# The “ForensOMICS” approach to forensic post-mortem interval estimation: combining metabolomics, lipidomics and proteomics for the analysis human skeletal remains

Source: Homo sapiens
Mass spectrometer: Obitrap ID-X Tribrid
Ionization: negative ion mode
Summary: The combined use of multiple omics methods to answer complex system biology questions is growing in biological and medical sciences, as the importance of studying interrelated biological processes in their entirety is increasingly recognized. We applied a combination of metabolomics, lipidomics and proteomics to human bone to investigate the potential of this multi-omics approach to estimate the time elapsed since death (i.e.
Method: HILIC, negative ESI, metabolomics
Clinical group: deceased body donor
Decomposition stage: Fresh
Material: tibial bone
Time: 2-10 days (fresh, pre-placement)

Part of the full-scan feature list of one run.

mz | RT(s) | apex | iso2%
1061.570 | 510 | 4.4e4 | -
841.651 | 510 | 1.7e5 | -
847.663 | 510 | 1.1e5 | -
789.554 | 510 | 9.8e4 | -
1031.734 | 511 | 1.3e5 | -
753.545 | 511 | 9.9e4 | -
929.682 | 511 | 8.7e4 | -
733.551 | 511 | 6.0e4 | -
875.612 | 511 | 4.3e4 | -
885.655 | 511 | 4.0e4 | -
813.606 | 511 | 9.2e4 | -
767.577 | 511 | 5.3e4 | -
1053.676 | 511 | 4.4e4 | -
684.338 | 511 | 4.1e4 | -
445.258 | 512 | 1.5e5 | -
1034.719 | 512 | 1.2e5 | -
680.511 | 512 | 6.0e4 | -
1046.712 | 512 | 5.2e4 | -
862.642 | 512 | 4.5e4 | -
719.567 | 512 | 3.7e4 | -
653.489 | 512 | 1.5e5 | -
832.659 | 512 | 1.3e5 | -
663.518 | 512 | 1.2e5 | -
674.462 | 512 | 9.4e4 | -
1002.700 | 512 | 6.7e4 | -
1011.707 | 512 | 6.4e4 | -
881.669 | 512 | 5.6e4 | -
709.362 | 512 | 5.5e4 | -
884.647 | 512 | 5.0e4 | -
899.640 | 512 | 4.6e4 | -
772.374 | 512 | 4.2e4 | -
979.745 | 512 | 4.1e4 | -
697.407 | 512 | 3.9e4 | -
978.690 | 513 | 8.4e4 | -
929.700 | 513 | 6.9e4 | -
649.550 | 514 | 1.7e5 | -
800.623 | 514 | 1.4e5 | 46
930.689 | 514 | 6.5e4 | -
676.516 | 514 | 3.8e4 | -
707.525 | 514 | 1.5e5 | -
1029.720 | 514 | 1.0e5 | -
704.547 | 514 | 6.6e4 | -
1075.833 | 514 | 4.8e4 | -
491.315 | 514 | 4.6e4 | -
852.654 | 515 | 1.1e5 | -
564.532 | 515 | 7.7e4 | -
1007.688 | 515 | 7.4e4 | -
849.642 | 515 | 5.5e4 | -
690.390 | 515 | 4.5e4 | -
1101.695 | 515 | 4.3e4 | -
1035.803 | 515 | 4.2e4 | -
798.423 | 515 | 4.1e4 | -
811.568 | 515 | 4.5e4 | -
901.712 | 515 | 3.7e4 | -
1021.715 | 516 | 1.2e5 | -
1075.674 | 516 | 4.2e4 | -
977.688 | 516 | 1.1e5 | -
887.667 | 516 | 5.3e4 | -
856.612 | 516 | 5.1e4 | -
761.586 | 516 | 3.9e4 | -
926.656 | 516 | 3.7e4 | -
723.575 | 516 | 3.7e4 | -
741.565 | 517 | 2.1e5 | -
953.684 | 517 | 1.1e5 | -
882.629 | 517 | 8.5e4 | -
979.623 | 517 | 6.2e4 | -
790.403 | 517 | 5.4e4 | -
545.313 | 517 | 4.2e4 | -
1059.680 | 517 | 4.0e4 | -
826.639 | 517 | 9.5e4 | -
853.637 | 517 | 8.3e4 | -
1022.718 | 517 | 7.6e4 | -
972.659 | 517 | 3.8e4 | -
896.687 | 518 | 1.6e5 | -
1049.745 | 518 | 7.1e4 | -
849.669 | 518 | 6.5e4 | -
1037.692 | 518 | 5.7e4 | 100
797.611 | 518 | 5.0e4 | -
846.614 | 518 | 4.5e4 | -
904.653 | 518 | 3.8e4 | -
1178.774 | 519 | 1.8e5 | 32
759.612 | 519 | 1.8e5 | -
991.695 | 519 | 1.5e5 | -
750.532 | 519 | 5.0e4 | -
783.632 | 519 | 4.9e4 | -
760.524 | 519 | 4.6e4 | -
652.542 | 519 | 6.4e4 | -
928.672 | 519 | 4.6e4 | -
819.594 | 519 | 4.3e4 | -
957.709 | 520 | 1.8e5 | -
626.526 | 520 | 1.6e5 | -
1003.704 | 520 | 1.6e5 | -
749.591 | 520 | 1.3e5 | -
1047.730 | 520 | 9.7e4 | -
653.545 | 520 | 9.5e4 | -
600.373 | 520 | 7.4e4 | -
1079.694 | 520 | 5.7e4 | -
871.625 | 520 | 4.8e4 | -
1008.691 | 520 | 4.8e4 | -
960.713 | 520 | 4.0e4 | -
737.591 | 520 | 2.2e5 | 16
732.437 | 520 | 2.0e5 | -
632.487 | 520 | 1.5e5 | -
1015.699 | 520 | 1.1e5 | -
1063.708 | 520 | 8.3e4 | 42
845.610 | 520 | 7.7e4 | -
1016.747 | 520 | 5.6e4 | -
783.594 | 520 | 5.1e4 | -
1009.693 | 520 | 5.0e4 | -
1025.693 | 520 | 4.2e4 | -
986.735 | 520 | 4.1e4 | -
396.889 | 520 | 4.1e4 | -
885.628 | 521 | 2.0e5 | -
758.614 | 521 | 4.5e4 | -
1152.758 | 522 | 2.1e5 | 26
356.279 | 522 | 1.3e5 | -
869.670 | 522 | 1.1e5 | -
1036.730 | 522 | 8.8e4 | -
903.651 | 522 | 5.0e4 | -
953.614 | 522 | 4.2e4 | -
1060.732 | 522 | 3.9e4 | -
1087.710 | 522 | 4.4e4 | -
678.557 | 523 | 5.8e4 | -
679.560 | 523 | 4.4e4 | -
489.285 | 523 | 3.8e4 | -
813.599 | 524 | 9.4e4 | -
1035.727 | 524 | 1.7e5 | -
446.904 | 524 | 1.6e5 | -
514.891 | 524 | 1.4e5 | -
384.933 | 524 | 1.3e5 | -
686.426 | 524 | 1.1e5 | -
820.631 | 524 | 6.0e4 | -
536.197 | 524 | 5.8e4 | -
1037.735 | 524 | 4.5e4 | -
797.585 | 524 | 3.8e4 | -
791.603 | 524 | 3.7e4 | -
1062.747 | 525 | 8.2e4 | -
811.589 | 525 | 6.3e4 | -
912.644 | 525 | 5.6e4 | -
1034.756 | 525 | 5.5e4 | -
860.594 | 525 | 4.0e4 | -
833.450 | 525 | 3.8e4 | -
1005.718 | 526 | 1.8e5 | -
588.895 | 526 | 3.8e4 | -
1043.733 | 527 | 1.6e5 | -
819.630 | 527 | 4.2e4 | -
1006.723 | 528 | 1.3e5 | -
1061.743 | 528 | 1.3e5 | -
624.554 | 528 | 1.3e5 | -
695.580 | 528 | 1.2e5 | -
765.620 | 528 | 8.8e4 | -
1032.739 | 528 | 8.6e4 | -
698.584 | 528 | 6.4e4 | -
1050.747 | 528 | 5.3e4 | -
1013.683 | 528 | 5.0e4 | -
918.711 | 528 | 3.9e4 | -
452.920 | 528 | 1.1e5 | -
372.899 | 528 | 9.3e4 | -
911.716 | 528 | 8.5e4 | -
1045.746 | 528 | 6.7e4 | -
751.407 | 528 | 4.8e4 | -
374.905 | 528 | 4.0e4 | -
837.643 | 529 | 1.2e5 | -
362.939 | 529 | 8.7e4 | -
927.708 | 529 | 8.5e4 | -
859.625 | 529 | 6.5e4 | -
727.535 | 529 | 3.8e4 | -
728.557 | 529 | 8.3e4 | -
629.544 | 529 | 5.1e4 | -
919.597 | 529 | 3.8e4 | -
969.698 | 530 | 2.1e5 | -
602.526 | 530 | 1.6e5 | 32
872.679 | 530 | 1.1e5 | -
712.607 | 530 | 5.9e4 | -
878.552 | 530 | 4.7e4 | -
672.568 | 530 | 4.4e4 | -
886.644 | 530 | 4.3e4 | -
721.596 | 531 | 2.1e5 | 13
682.596 | 531 | 2.0e5 | -
953.720 | 531 | 1.1e5 | -
1041.717 | 531 | 8.6e4 | -
797.611 | 531 | 7.0e4 | -
959.675 | 531 | 6.1e4 | -
726.532 | 531 | 5.6e4 | -
442.892 | 531 | 4.4e4 | -
412.121 | 531 | 4.1e4 | -
767.601 | 531 | 3.9e4 | -
1084.707 | 531 | 2.0e5 | 31
863.657 | 531 | 1.3e5 | -
919.721 | 531 | 8.6e4 | -
1152.693 | 531 | 6.8e4 | -
520.908 | 531 | 6.6e4 | -
644.848 | 531 | 4.5e4 | -
424.909 | 531 | 4.4e4 | -
606.321 | 531 | 3.8e4 | -
626.545 | 532 | 2.0e5 | -
885.642 | 532 | 7.6e4 | -
677.542 | 532 | 5.1e4 | -
723.532 | 532 | 2.1e5 | 13
970.703 | 532 | 2.0e5 | -
